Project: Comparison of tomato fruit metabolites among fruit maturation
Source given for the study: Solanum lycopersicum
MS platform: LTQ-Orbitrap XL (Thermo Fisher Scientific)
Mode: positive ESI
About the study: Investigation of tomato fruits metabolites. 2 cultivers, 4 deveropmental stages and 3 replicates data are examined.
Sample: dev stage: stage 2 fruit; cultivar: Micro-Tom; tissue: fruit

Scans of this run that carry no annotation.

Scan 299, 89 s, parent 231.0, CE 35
230.6 999
227.7 1
214.0 1
202.8 1
185.9 1
165.0 1

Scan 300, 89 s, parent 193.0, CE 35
175.7 104
174.6 999

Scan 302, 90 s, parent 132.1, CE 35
130.0 999

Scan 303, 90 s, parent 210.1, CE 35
192.6 999

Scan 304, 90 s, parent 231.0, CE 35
230.6 999
212.9 1
186.8 1
184.9 1
172.8 1
170.8 1

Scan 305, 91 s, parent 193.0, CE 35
175.8 70
174.6 999

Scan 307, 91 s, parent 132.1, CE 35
131.7 999

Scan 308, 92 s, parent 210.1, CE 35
209.7 999
192.6 11

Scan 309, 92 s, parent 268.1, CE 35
267.8 999

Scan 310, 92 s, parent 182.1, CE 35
181.7 999
164.8 1

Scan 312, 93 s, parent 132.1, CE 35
131.8 999

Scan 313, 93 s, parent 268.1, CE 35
267.7 999

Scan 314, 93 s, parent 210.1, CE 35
192.7 999
174.8 71

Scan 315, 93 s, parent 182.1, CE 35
181.7 999
164.9 1
163.9 1

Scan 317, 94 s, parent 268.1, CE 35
267.7 999

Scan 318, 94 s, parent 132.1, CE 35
131.7 999

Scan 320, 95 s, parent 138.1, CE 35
137.6 999

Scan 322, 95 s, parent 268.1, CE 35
267.8 999

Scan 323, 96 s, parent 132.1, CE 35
131.6 999

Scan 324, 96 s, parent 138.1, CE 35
114.9 999

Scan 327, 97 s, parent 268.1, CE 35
267.7 999

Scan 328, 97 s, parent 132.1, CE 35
131.7 999

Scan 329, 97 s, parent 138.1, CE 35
137.7 999

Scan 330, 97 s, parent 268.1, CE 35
250.6 214
245.8 125
225.6 361
208.5 341
204.9 80
196.9 54
194.7 63
190.8 96
184.1 106
163.8 247
162.6 41
152.8 88
144.7 211
137.7 46
136.8 999
136.0 711
124.5 145
108.7 34

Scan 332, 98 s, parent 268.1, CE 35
267.7 999

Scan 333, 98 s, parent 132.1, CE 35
131.6 999

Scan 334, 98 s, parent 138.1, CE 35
137.7 999

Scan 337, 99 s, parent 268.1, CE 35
267.7 999

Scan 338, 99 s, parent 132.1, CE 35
131.7 999

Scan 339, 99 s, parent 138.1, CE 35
137.7 999

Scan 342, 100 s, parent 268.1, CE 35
267.7 999

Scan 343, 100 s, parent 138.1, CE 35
136.1 82
132.8 77
120.8 999

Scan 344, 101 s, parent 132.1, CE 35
131.7 999

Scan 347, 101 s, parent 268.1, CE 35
267.7 999

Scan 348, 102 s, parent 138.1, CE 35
137.7 999

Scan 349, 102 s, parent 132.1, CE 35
131.7 999

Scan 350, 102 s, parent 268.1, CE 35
264.6 63
252.1 122
250.8 999
248.6 53
241.1 52
238.0 101
226.7 153
210.7 169
209.1 48
207.1 41
168.8 46
136.7 989
135.7 425
122.5 58
121.6 43
106.5 49
100.9 161
96.6 66

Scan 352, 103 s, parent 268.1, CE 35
267.7 999

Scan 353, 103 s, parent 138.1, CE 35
137.7 999

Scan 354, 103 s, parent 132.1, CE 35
86.0 999

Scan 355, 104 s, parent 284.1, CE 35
283.7 999
151.7 301

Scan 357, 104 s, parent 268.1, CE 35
267.7 999

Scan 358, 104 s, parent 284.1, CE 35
151.7 999

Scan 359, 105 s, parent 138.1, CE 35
120.9 999
87.9 105

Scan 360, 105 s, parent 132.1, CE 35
131.7 999

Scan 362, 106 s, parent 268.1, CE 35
267.7 999

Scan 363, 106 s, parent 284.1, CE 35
151.8 999

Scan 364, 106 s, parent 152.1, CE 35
143.0 999

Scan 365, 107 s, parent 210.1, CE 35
192.8 999
192.2 193

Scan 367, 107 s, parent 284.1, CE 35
151.8 999

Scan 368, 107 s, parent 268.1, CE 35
267.7 999

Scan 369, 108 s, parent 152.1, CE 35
151.7 999

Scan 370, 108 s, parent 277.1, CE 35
114.6 999

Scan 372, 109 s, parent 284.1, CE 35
151.7 999

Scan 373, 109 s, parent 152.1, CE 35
151.7 999

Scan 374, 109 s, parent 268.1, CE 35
267.7 999

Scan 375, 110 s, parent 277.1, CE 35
114.6 999

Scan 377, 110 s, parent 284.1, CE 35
151.7 999

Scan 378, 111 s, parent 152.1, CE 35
151.7 999
143.0 1

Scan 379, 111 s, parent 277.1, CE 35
114.6 999

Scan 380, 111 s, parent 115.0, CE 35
114.7 999

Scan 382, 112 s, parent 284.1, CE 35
151.7 999

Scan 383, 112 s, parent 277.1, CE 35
114.6 999

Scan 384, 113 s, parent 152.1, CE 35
142.8 999

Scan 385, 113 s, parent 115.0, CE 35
114.8 999

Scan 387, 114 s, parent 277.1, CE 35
114.6 999

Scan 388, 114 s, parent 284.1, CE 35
266.8 30
151.7 999

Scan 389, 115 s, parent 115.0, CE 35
114.7 999
113.1 1

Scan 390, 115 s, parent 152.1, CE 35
151.6 999

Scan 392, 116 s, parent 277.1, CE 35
114.6 999

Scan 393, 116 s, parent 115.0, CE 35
114.8 999

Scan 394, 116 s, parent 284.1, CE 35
266.8 52
266.1 31
151.7 999

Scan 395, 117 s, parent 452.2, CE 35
341.8 58
324.6 999
272.6 74

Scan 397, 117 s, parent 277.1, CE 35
114.6 999
